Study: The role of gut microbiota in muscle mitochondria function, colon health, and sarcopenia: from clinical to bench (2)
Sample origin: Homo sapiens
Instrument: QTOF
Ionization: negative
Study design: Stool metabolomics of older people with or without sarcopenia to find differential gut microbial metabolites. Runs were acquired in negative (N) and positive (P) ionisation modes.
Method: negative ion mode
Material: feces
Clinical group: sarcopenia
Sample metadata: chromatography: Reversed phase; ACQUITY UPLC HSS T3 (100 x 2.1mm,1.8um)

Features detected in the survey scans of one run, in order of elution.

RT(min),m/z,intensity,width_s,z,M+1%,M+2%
4.52,393.893,3.7e2,36,-,-,-
4.52,269.139,3.2e2,4,-,-,-
4.52,400.171,1.5e3,3,-,-,-
4.52,375.146,1.5e3,3,1,20,-
4.52,477.248,1.4e3,3,1,40,-
4.52,675.359,7.1e2,2,-,-,-
4.52,379.139,6.6e2,3,-,-,-
4.52,540.242,4.0e2,2,-,-,-
4.53,225.112,4.7e2,5,-,-,-
4.53,457.126,4.4e2,3,-,-,-
4.53,87.045,4.4e2,5,-,-,-
4.53,160.040,4.1e2,2,-,-,-
4.53,397.126,3.5e2,4,-,-,-
4.53,122.894,3.3e2,7,-,-,-
4.53,213.113,3.2e2,4,-,-,-
4.53,395.134,3.0e2,2,-,-,-
4.54,530.255,1.4e3,4,1,31,-
4.54,306.120,7.0e2,3,-,-,-
4.54,147.048,5.4e2,2,-,-,-
4.54,233.095,3.8e2,4,-,-,-
4.54,570.289,3.0e2,2,-,-,-
4.54,355.175,2.8e2,5,-,-,-
4.55,177.845,2.7e2,3,-,-,-
4.56,213.149,5.2e2,3,-,-,-
4.56,507.295,4.6e2,4,-,-,-
4.56,203.832,3.4e2,13,-,-,-
4.57,293.102,5.8e2,2,-,-,-
4.57,410.156,5.3e2,5,-,-,-
4.57,377.135,4.3e2,2,-,-,-
4.57,416.193,3.4e2,4,-,-,-
4.57,401.216,3.3e2,7,-,-,-
4.57,491.227,6.5e2,6,-,-,-
4.57,502.253,4.3e2,2,-,-,-
4.58,273.162,8.2e2,7,-,-,-
4.58,314.139,6.5e2,3,-,-,-
4.58,179.841,3.1e2,11,-,-,-
4.59,315.135,6.2e2,4,-,-,-
4.59,166.088,4.0e2,5,-,-,-
4.59,194.082,3.8e2,3,-,-,-
4.59,387.236,3.8e2,3,-,-,-
4.59,201.113,3.6e2,15,-,-,-
4.59,375.152,2.8e2,3,-,-,-
4.60,271.191,1.3e3,3,-,-,-
4.60,259.181,1.0e3,6,-,-,-
4.60,296.008,9.6e2,4,-,-,-
4.60,293.034,7.9e2,5,-,-,-
4.60,417.118,5.4e2,3,-,-,-
4.60,271.154,4.8e2,12,-,-,-
4.60,347.243,4.5e2,4,-,-,-
4.60,193.816,3.0e2,5,-,-,-
4.61,297.883,1.4e3,3,-,-,-
4.61,295.886,1.3e3,3,-,-,-
4.61,217.048,1.2e3,4,-,-,-
4.61,369.065,9.5e2,3,-,-,-
4.61,372.040,7.5e2,2,-,-,-
4.61,193.004,6.8e2,3,-,-,-
4.61,445.096,6.7e2,2,-,-,-
4.61,113.097,5.8e2,35,-,-,-
4.61,257.139,5.6e2,4,-,-,-
4.61,299.880,4.5e2,2,-,-,-
4.61,279.916,4.5e2,3,-,-,-
4.61,298.983,4.3e2,2,-,-,-
4.61,259.153,4.1e2,4,-,-,-
4.61,382.067,3.9e2,2,-,-,-
4.61,482.022,3.8e2,3,-,-,-
4.61,289.158,3.5e2,2,-,-,-
4.61,419.148,3.5e2,4,-,-,-
4.61,271.020,2.6e2,2,-,-,-
4.62,353.128,6.4e2,4,-,-,-
4.62,254.994,5.7e2,4,-,-,-
4.62,277.920,5.2e2,3,-,-,-
4.62,220.845,3.7e2,7,-,-,-
4.62,415.116,3.7e2,2,-,-,-
4.62,484.020,3.1e2,4,-,-,-
4.62,182.082,2.8e2,4,-,-,-
4.62,365.201,4.3e2,4,-,-,-
4.62,500.238,4.2e2,3,-,-,-
4.62,315.180,3.9e2,3,-,-,-
4.62,477.248,3.1e2,4,-,-,-
4.62,187.861,2.6e2,3,-,-,-
4.63,510.017,9.1e2,6,-,-,-
4.63,229.144,5.2e2,15,-,-,-
4.63,388.177,3.9e2,7,-,-,-
4.63,361.222,3.5e2,3,-,-,-
4.63,429.196,3.3e2,5,-,-,-
4.63,345.192,3.0e2,7,-,-,-
4.64,385.156,1.0e3,6,-,-,-
4.64,512.015,9.0e2,5,-,-,-
4.64,447.144,7.4e2,7,-,-,-
4.64,418.211,6.5e2,3,-,-,-
4.64,514.014,5.1e2,5,-,-,-
4.64,428.196,4.5e2,3,-,-,-
4.64,479.203,3.7e2,7,-,-,-
4.64,215.129,3.6e2,8,-,-,-
4.64,498.222,3.5e2,6,-,-,-
4.65,722.374,5.3e2,2,-,-,-
4.65,381.201,4.5e2,6,-,-,-
4.65,99.926,3.9e2,16,-,-,-
4.65,409.224,3.6e2,21,-,-,-
4.65,217.850,2.7e2,4,-,-,-
4.66,436.124,1.5e3,3,-,-,-
4.66,359.207,8.8e2,24,-,-,-
4.66,255.115,8.3e2,7,-,-,-
4.66,259.146,5.4e2,2,-,-,-
4.66,146.061,3.9e2,2,-,-,-
4.67,174.056,1.5e3,3,-,-,-
4.67,144.045,1.4e3,2,-,-,-
4.67,257.130,1.1e3,3,-,-,-
4.67,128.051,7.4e2,2,-,-,-
4.67,565.230,5.5e2,2,-,-,-
4.67,194.928,4.3e2,4,-,-,-
4.67,430.182,3.0e2,2,-,-,-
4.67,1036.991,2.8e2,3,-,-,-
4.67,241.107,7.7e2,3,-,-,-
4.67,327.087,6.4e2,3,-,-,-
4.67,359.113,5.3e2,3,-,-,-
4.67,132.046,4.9e2,2,-,-,-
4.67,141.017,3.6e2,2,-,-,-
4.68,375.201,7.3e2,7,-,-,-
4.68,301.165,4.7e2,8,-,-,-
4.69,297.097,8.0e2,3,-,-,-
4.69,694.275,6.9e2,13,-,-,-
4.69,713.281,6.5e2,15,1,49,-
4.69,689.284,5.0e2,7,-,-,-
4.69,253.108,4.5e2,2,-,-,-
4.69,429.201,3.4e2,3,-,-,-
4.70,428.201,6.3e2,3,-,-,-
4.70,357.190,5.8e2,23,-,-,-
4.70,333.144,5.3e2,6,-,-,-
4.70,652.293,4.2e2,5,-,-,-
4.70,554.224,3.3e2,2,-,-,-
4.70,407.210,3.3e2,6,-,-,-
4.70,329.159,2.6e2,4,-,-,-
4.71,317.196,9.0e2,4,-,-,-
4.71,615.314,8.3e2,8,-,-,-
4.71,589.302,5.4e2,10,-,-,-
4.71,237.077,5.0e2,3,-,-,-
4.71,287.150,4.9e2,5,-,-,-
4.71,736.238,4.5e2,10,-,-,-
4.71,627.294,4.3e2,7,-,-,-
4.71,373.186,3.9e2,4,-,-,-
4.72,707.324,9.6e2,4,-,-,-
4.72,672.322,4.2e2,5,-,-,-
4.72,547.326,3.2e2,6,-,-,-
4.72,627.338,1.0e3,5,1,40,-
4.72,679.312,5.5e2,15,-,-,-
4.72,493.218,4.0e2,4,-,-,-
4.72,623.172,3.9e2,3,-,-,-
4.72,339.154,3.5e2,2,-,-,-
4.72,319.128,3.2e2,3,-,-,-
4.72,343.175,3.2e2,7,-,-,-
4.73,693.258,7.9e2,7,-,-,-
4.73,259.155,4.8e2,3,-,-,-
4.73,695.277,3.3e2,7,-,-,-
4.74,199.098,1.4e3,4,-,-,-
4.74,911.487,8.2e2,3,1,74,-
4.74,690.331,4.2e2,6,-,-,-
4.74,402.153,3.7e2,3,-,-,-
4.74,701.314,3.2e2,4,-,-,-
4.74,945.528,3.2e2,8,-,-,-
4.75,678.309,1.2e3,13,-,-,-
4.75,406.207,1.2e3,7,-,-,-
4.75,155.107,5.9e2,5,-,-,-
4.75,616.322,4.2e2,11,-,-,-
4.75,378.118,3.9e2,2,-,-,-
4.76,509.310,1.2e3,3,-,-,-
4.76,408.222,8.7e2,16,-,-,-
4.76,545.287,6.7e2,3,-,-,-
4.76,484.207,5.0e2,4,-,-,-
4.76,398.156,4.1e2,8,-,-,-
4.76,579.353,3.7e2,7,-,-,-
4.76,271.118,3.1e2,2,-,-,-
4.76,528.244,1.0e3,3,1,34,-
4.76,721.310,1.0e3,5,1,47,-
4.76,659.329,1.0e3,8,1,31,-
4.76,389.174,3.5e2,6,-,-,-
4.77,565.213,8.7e2,6,-,-,-
4.77,465.247,6.9e2,3,-,-,-
4.77,289.111,4.4e2,4,-,-,-
4.78,621.327,6.9e2,11,-,-,-
4.78,708.322,4.7e2,7,-,-,-
4.78,213.112,3.7e2,5,-,-,-
4.78,404.191,3.2e2,8,-,-,-
4.79,275.179,3.7e2,7,-,-,-
4.80,433.158,1.1e3,3,-,-,-
4.80,943.515,8.4e2,3,1,56,-
4.80,404.143,6.7e2,3,-,-,-
4.80,341.148,5.8e2,2,-,-,-
4.80,639.336,5.1e2,9,-,-,-
4.80,271.154,4.3e2,21,-,-,-
4.80,307.165,3.6e2,7,-,-,-
4.81,291.171,1.2e3,4,-,-,-
4.81,563.234,7.4e2,4,-,-,-
4.81,150.092,7.3e2,3,-,-,-
4.81,482.004,5.8e2,2,-,-,-
4.81,480.007,5.3e2,3,-,-,-
4.81,468.211,5.3e2,5,-,-,-
4.81,359.155,4.3e2,4,-,-,-
4.81,132.082,4.1e2,2,-,-,-
4.81,935.485,3.5e2,2,-,-,-
4.81,981.016,3.2e2,11,-,-,-
4.81,500.239,1.3e3,5,1,36,-
4.81,237.149,1.0e3,3,-,-,-
4.82,381.200,7.9e2,4,-,-,-
4.83,143.865,7.6e2,9,-,-,-
4.84,380.191,4.2e2,2,-,-,-
4.84,675.321,4.1e2,14,-,-,-
4.86,138.019,1.1e3,15,-,-,-
4.86,141.016,4.8e2,7,-,-,-
4.86,355.175,4.3e2,13,-,-,-
4.86,225.927,3.7e2,6,-,-,-
4.86,209.949,3.7e2,5,-,-,-
4.86,373.184,3.4e2,10,-,-,-
4.86,201.834,3.2e2,4,-,-,-
4.86,363.941,2.9e2,5,-,-,-
4.86,363.144,7.7e2,4,-,-,-
4.86,222.952,5.1e2,12,-,-,-
4.86,176.837,5.1e2,8,-,-,-
4.86,192.958,4.0e2,8,-,-,-
4.87,907.447,7.2e2,3,1,58,-
4.87,259.816,5.6e2,6,-,-,-
4.87,201.802,3.8e2,7,-,-,-
4.87,227.128,3.7e2,12,-,-,-
4.87,222.829,2.9e2,4,-,-,-
4.88,221.843,1.2e3,8,-,-,-
4.88,475.946,1.2e3,3,-,-,-
4.88,473.948,1.1e3,3,-,-,-
4.88,479.227,9.2e2,3,-,-,-
4.88,437.972,8.6e2,4,-,-,-
4.88,411.075,5.9e2,3,-,-,-
4.88,115.077,5.0e2,23,-,-,-
4.88,439.969,4.8e2,3,-,-,-
4.88,477.943,4.3e2,2,-,-,-
4.88,625.323,4.1e2,11,-,-,-
4.88,651.291,3.3e2,5,-,-,-
4.88,955.968,3.2e2,7,-,-,-
4.89,526.047,1.5e3,3,-,-,-
4.89,365.207,1.2e3,3,1,28,-
4.89,427.100,1.1e3,3,-,-,-
4.89,199.134,3.6e2,6,-,-,-
4.89,223.840,2.8e2,5,-,-,-
4.90,528.046,1.1e3,3,-,-,-
4.90,385.132,6.1e2,4,-,-,-
4.90,371.154,6.1e2,4,-,-,-
4.90,124.077,4.9e2,6,-,-,-
4.91,141.868,9.7e2,10,-,-,-
4.91,178.834,5.4e2,7,-,-,-
4.91,343.082,4.3e2,2,-,-,-
4.91,321.180,3.8e2,6,-,-,-
4.91,673.340,3.2e2,6,-,-,-
4.91,530.042,3.1e2,3,-,-,-
4.91,387.169,1.1e3,5,-,-,-
4.91,337.120,8.5e2,3,-,-,-
4.91,500.202,7.3e2,6,-,-,-
4.91,451.103,4.3e2,7,-,-,-
4.91,367.212,3.9e2,4,-,-,-
4.91,299.146,3.8e2,5,-,-,-
4.91,551.157,3.2e2,2,-,-,-
4.92,255.150,7.6e2,3,-,-,-
4.92,470.229,7.5e2,3,-,-,-
4.92,565.248,5.7e2,4,-,-,-
4.93,572.306,1.4e3,3,1,37,-
4.93,406.113,9.0e2,3,1,37,-
4.93,509.310,7.8e2,3,-,-,-
4.93,389.165,4.5e2,12,-,-,-
4.93,426.187,3.5e2,2,-,-,-
4.93,1036.993,2.8e2,7,-,-,-
4.94,367.175,1.3e3,3,-,-,-
4.94,483.259,9.4e2,2,-,-,-
4.94,343.118,7.2e2,4,-,-,-
4.94,546.253,5.5e2,2,-,-,-
4.94,379.094,3.0e2,2,-,-,-
4.95,564.241,7.1e2,3,-,-,-
4.95,475.232,6.3e2,4,-,-,-
4.95,845.476,4.9e2,2,-,-,-
4.95,303.045,3.9e2,3,-,-,-
4.95,162.997,3.7e2,2,-,-,-
4.95,159.102,3.0e2,6,-,-,-
4.96,501.255,1.1e3,4,-,-,-
4.96,945.553,6.7e2,2,-,-,-
4.96,832.326,6.4e2,2,1,52,-
4.96,337.033,4.8e2,3,-,-,-
4.96,640.105,4.4e2,3,-,-,-
4.96,164.005,3.9e2,3,-,-,-
4.96,304.052,3.5e2,2,-,-,-
4.96,195.003,7.9e2,5,-,-,-
4.96,388.033,5.7e2,4,-,-,-
4.96,391.179,3.8e2,15,-,-,-
4.97,947.568,9.0e2,2,-,-,-
4.97,738.231,6.8e2,2,-,-,-
4.97,867.454,6.5e2,2,-,-,-
4.97,418.052,2.8e2,2,-,-,-
4.98,503.259,8.5e2,5,-,-,-
4.98,327.180,4.7e2,2,-,-,-
4.98,582.222,4.3e2,2,-,-,-
4.99,566.256,1.1e3,4,1,30,-
4.99,642.118,8.2e2,3,-,-,-
4.99,595.271,6.8e2,3,-,-,-
4.99,269.175,6.3e2,3,-,-,-
4.99,601.227,5.7e2,3,-,-,-
4.99,624.184,3.2e2,2,-,-,-
5.00,644.116,7.8e2,3,-,-,-
5.01,511.209,6.8e2,3,-,-,-
5.01,341.195,4.7e2,16,-,-,-
5.01,486.223,4.6e2,14,-,-,-
5.01,949.585,7.3e2,2,-,-,-
5.01,241.145,2.8e2,2,-,-,-
5.02,255.822,1.3e3,3,-,-,-
5.02,257.819,1.2e3,3,-,-,-
5.02,221.843,1.2e3,3,-,-,-
5.02,361.074,6.4e2,2,-,-,-
5.02,705.369,5.2e2,8,-,-,-
5.02,146.967,5.2e2,4,-,-,-
5.02,363.947,5.0e2,4,-,-,-
5.02,379.187,4.9e2,2,-,-,-
5.02,259.816,4.8e2,2,-,-,-
5.02,832.351,4.2e2,2,-,-,-
5.02,223.095,4.2e2,2,-,-,-
5.02,176.837,4.0e2,2,-,-,-
5.02,227.129,3.5e2,4,-,-,-
5.03,502.218,9.0e2,3,-,-,-
5.03,139.113,8.1e2,6,-,-,-
5.03,201.802,3.7e2,3,-,-,-
5.03,245.139,3.1e2,3,-,-,-
5.04,947.570,1.0e3,2,-,-,-
5.04,257.139,5.6e2,5,-,-,-
5.05,1073.602,1.2e3,4,1,59,-
5.05,565.244,8.3e2,4,-,-,-
5.05,537.222,5.0e2,4,-,-,-
5.05,607.128,3.3e2,3,-,-,-
5.05,983.991,3.1e2,10,-,-,-
5.05,615.178,2.7e2,3,-,-,-
5.06,580.200,1.1e3,4,1,37,-
5.06,997.485,5.4e2,2,-,-,-
5.07,387.178,4.3e2,4,-,-,-
5.07,622.170,3.0e2,2,-,-,-
5.07,539.221,3.0e2,3,-,-,-
5.08,604.127,1.3e3,5,-,-,-
5.08,606.126,1.2e3,5,-,-,-
5.08,599.213,6.4e2,6,-,-,-
5.08,238.072,4.7e2,3,-,-,-
5.09,644.100,1.2e3,5,-,-,-
5.10,353.927,4.3e2,2,-,-,-
5.10,354.055,3.5e2,10,-,-,-
5.10,690.339,2.9e2,5,-,-,-
5.11,532.274,1.3e3,3,1,28,-
5.11,477.248,7.2e2,3,-,-,-
5.11,78.959,4.6e2,84,-,-,-
5.11,505.256,4.4e2,3,-,-,-
5.11,347.150,4.0e2,2,-,-,-
5.11,327.217,3.5e2,3,-,-,-
5.11,353.196,3.4e2,2,-,-,-
5.11,129.093,2.9e2,3,-,-,-
5.12,502.219,1.3e3,5,-,-,-
5.12,349.084,4.7e2,6,-,-,-
5.12,492.278,3.3e2,2,-,-,-
5.12,591.316,3.2e2,3,-,-,-
5.13,313.108,1.4e3,5,-,-,-
5.13,359.170,1.1e3,3,-,-,-
5.13,463.207,8.2e2,4,-,-,-
5.14,467.264,9.1e2,3,-,-,-
5.14,317.150,7.7e2,17,-,-,-
5.14,358.092,3.2e2,4,-,-,-
5.14,524.248,3.0e2,3,-,-,-
5.15,311.149,3.4e2,3,-,-,-
5.16,304.078,7.2e2,2,-,-,-
5.16,299.095,5.5e2,7,-,-,-
5.16,406.206,2.6e2,4,-,-,-
5.16,550.261,1.0e3,3,-,-,-
5.16,481.243,8.2e2,3,-,-,-
5.16,675.324,5.5e2,16,-,-,-
5.16,585.233,4.2e2,2,-,-,-
5.16,693.331,3.7e2,7,-,-,-
5.16,377.107,3.7e2,4,-,-,-
5.16,387.071,3.4e2,7,-,-,-
5.16,981.015,2.8e2,7,-,-,-
5.17,547.285,5.9e2,4,-,-,-
5.17,689.337,5.7e2,11,-,-,-
5.17,523.243,4.0e2,3,-,-,-
5.17,387.239,2.7e2,4,-,-,-
5.18,115.077,9.8e2,4,-,-,-
5.18,415.178,3.7e2,14,-,-,-
5.18,427.233,2.6e2,8,-,-,-
5.19,657.344,7.9e2,4,-,-,-
5.19,343.082,5.9e2,4,-,-,-
5.19,706.370,3.2e2,5,-,-,-
5.20,345.227,5.3e2,12,-,-,-
5.20,201.025,3.3e2,3,-,-,-
5.20,363.942,3.1e2,5,-,-,-
5.21,299.129,6.5e2,8,-,-,-
5.21,335.105,4.4e2,6,-,-,-
5.21,327.217,3.3e2,4,-,-,-
5.21,687.357,3.2e2,5,-,-,-
5.21,198.907,3.1e2,4,-,-,-
5.21,143.865,7.8e2,43,-,-,-
5.21,362.124,5.3e2,7,-,-,-
5.21,351.138,4.4e2,2,-,-,-
5.21,373.180,4.0e2,3,-,-,-
5.22,141.868,1.2e3,42,-,-,-
5.23,705.368,6.4e2,9,-,-,-
